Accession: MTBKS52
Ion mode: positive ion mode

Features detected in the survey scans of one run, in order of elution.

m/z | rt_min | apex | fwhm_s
636.577 | 14.19 | 5.1e0 | 5
579.538 | 14.19 | 5.1e0 | 4
355.261 | 14.20 | 1.4e1 | 4
279.220 | 14.21 | 2.6e1 | 4
271.078 | 14.21 | 1.6e1 | 5
145.958 | 14.21 | 2.4e1 | 5
156.988 | 14.21 | 1.6e1 | 2
139.025 | 14.21 | 1.0e1 | 4
207.010 | 14.21 | 7.9e0 | 5
588.535 | 14.21 | 5.1e0 | 4
570.438 | 14.22 | 7.1e0 | 4
355.269 | 14.23 | 1.3e1 | 3
111.864 | 14.23 | 5.1e0 | 4
598.585 | 14.24 | 5.1e0 | 8
592.540 | 14.25 | 1.0e1 | 9
468.419 | 14.25 | 8.1e0 | 4
182.193 | 14.25 | 6.1e0 | 4
488.301 | 14.25 | 6.1e0 | 3
117.964 | 14.26 | 1.4e1 | 10
729.415 | 14.26 | 1.1e1 | 5
101.972 | 14.26 | 7.1e0 | 3
494.427 | 14.26 | 7.1e0 | 5
114.022 | 14.27 | 8.1e0 | 3
568.546 | 14.27 | 7.1e0 | 4
550.373 | 14.27 | 3.0e1 | 5
101.076 | 14.27 | 2.4e1 | 21
505.213 | 14.27 | 1.1e1 | 3
384.168 | 14.28 | 3.9e1 | 3
478.419 | 14.28 | 8.1e0 | 4
715.123 | 14.29 | 1.1e1 | 4
524.474 | 14.29 | 9.1e0 | 5
295.870 | 14.29 | 6.7e0 | 3
619.373 | 14.29 | 5.6e0 | 7
617.360 | 14.30 | 1.4e1 | 6
600.378 | 14.30 | 1.1e1 | 3
481.429 | 14.30 | 7.1e0 | 4
167.989 | 14.30 | 6.1e0 | 3
145.954 | 14.31 | 2.1e1 | 4
101.014 | 14.31 | 1.1e1 | 3
384.176 | 14.32 | 3.6e1 | 5
